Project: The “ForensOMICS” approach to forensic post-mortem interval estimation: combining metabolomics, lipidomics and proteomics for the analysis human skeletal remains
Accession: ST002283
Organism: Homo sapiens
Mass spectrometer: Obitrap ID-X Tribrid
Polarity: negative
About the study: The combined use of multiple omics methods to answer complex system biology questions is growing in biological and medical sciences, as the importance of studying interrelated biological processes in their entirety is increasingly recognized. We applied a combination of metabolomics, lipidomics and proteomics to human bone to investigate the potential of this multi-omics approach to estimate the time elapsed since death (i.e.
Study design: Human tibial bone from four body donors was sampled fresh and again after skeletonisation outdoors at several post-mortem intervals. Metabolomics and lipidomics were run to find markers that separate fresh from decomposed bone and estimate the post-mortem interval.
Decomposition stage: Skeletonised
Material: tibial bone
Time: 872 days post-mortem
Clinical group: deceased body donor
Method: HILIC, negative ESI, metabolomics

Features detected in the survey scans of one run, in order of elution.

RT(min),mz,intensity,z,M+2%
3.50,746.166,5.1e4,-,-
3.50,814.576,4.7e4,-,-
3.51,737.518,1.6e5,1,-
3.51,403.262,1.6e5,1,-
3.51,843.592,9.6e4,1,-
3.51,841.473,7.2e4,-,-
3.52,830.605,9.1e4,-,-
3.52,719.146,4.6e4,-,-
3.53,834.547,1.3e5,-,-
3.54,901.596,4.6e4,-,-
3.55,829.601,1.9e5,-,-
3.55,597.435,5.3e4,-,-
3.56,825.606,2.3e5,1,-
3.56,495.367,1.9e5,1,-
3.56,763.534,1.9e5,1,-
3.56,541.372,1.9e5,-,-
3.56,615.424,1.5e5,1,20
3.56,639.445,1.3e5,-,-
3.56,835.551,1.0e5,-,-
3.56,655.352,5.9e4,-,-
3.56,887.608,5.4e4,1,-
3.57,856.620,1.2e5,-,-
3.57,871.612,9.8e4,1,-
3.57,558.363,8.8e4,-,-
3.58,381.227,2.4e5,1,-
3.58,495.220,8.0e4,-,-
3.58,444.222,6.1e4,-,-
3.58,466.243,5.5e4,-,-
3.59,571.434,6.0e4,-,-
3.59,451.341,5.4e4,-,-
3.59,769.580,4.4e4,-,-
3.60,721.523,2.3e5,1,-
3.60,855.616,2.1e5,-,-
3.60,869.631,1.1e5,1,-
3.60,818.550,7.3e4,1,-
3.60,623.450,5.0e4,-,-
3.60,643.476,4.7e4,-,-
3.60,753.511,4.5e4,-,-
3.62,589.430,9.0e4,1,-
3.62,596.487,7.3e4,1,-
3.63,913.581,1.2e5,1,-
3.63,641.461,1.1e5,-,-
3.63,479.336,4.6e4,-,-
3.63,606.420,4.5e4,-,-
3.64,632.436,6.4e4,-,-
3.66,895.648,8.3e4,1,-
3.66,862.574,7.9e4,-,-
3.66,701.518,6.7e4,-,-
3.66,642.464,6.5e4,-,-
3.66,656.436,5.3e4,-,-
3.66,823.464,4.4e4,1,-
3.66,859.555,4.3e4,-,-
3.67,867.617,2.4e5,1,-
3.67,853.636,2.1e5,-,-
3.67,866.640,1.2e5,-,-
3.67,719.508,6.6e4,-,-
3.67,658.451,6.2e4,-,-
3.67,816.538,6.0e4,1,-
3.67,781.453,5.1e4,-,-
3.67,734.490,4.8e4,-,-
3.67,605.416,4.8e4,-,-
3.68,615.445,1.6e5,1,-
3.68,555.388,4.7e4,-,-
3.68,640.448,4.3e4,-,-
3.68,864.625,1.6e5,-,-
3.69,951.572,1.0e5,1,50
3.69,978.591,5.0e4,1,-
3.70,865.637,2.3e5,-,-
3.70,915.596,1.1e5,1,-
3.70,774.558,7.6e4,-,-
3.70,919.608,5.9e4,-,-
3.70,523.362,5.2e4,-,-
3.70,860.563,4.6e4,-,-
3.71,852.625,2.5e5,-,-
3.71,863.622,2.4e5,-,-
3.72,894.636,6.2e4,-,-
3.72,741.548,4.7e4,1,-
3.73,403.304,4.3e4,-,-
3.74,480.368,4.3e4,-,-
3.75,745.524,7.3e4,-,-
3.75,887.586,6.3e4,-,-
3.76,879.653,2.5e5,1,16
3.76,668.480,1.6e5,-,-
3.76,655.433,5.3e4,-,-
3.77,801.586,2.0e5,1,-
3.77,684.468,1.7e5,-,-
3.77,1015.719,1.6e5,-,-
3.77,1031.713,1.1e5,1,-
3.77,657.448,9.8e4,-,-
3.77,1056.721,7.3e4,1,-
3.77,1045.699,5.5e4,-,-
3.77,725.519,5.5e4,-,-
3.77,981.682,5.4e4,-,-
3.78,989.693,1.3e5,1,96
3.78,973.695,1.1e5,-,-
3.78,733.487,8.7e4,-,-
3.78,539.357,6.2e4,-,-
3.78,779.438,5.2e4,-,-
3.78,545.313,4.9e4,-,-
3.78,907.610,4.9e4,-,-
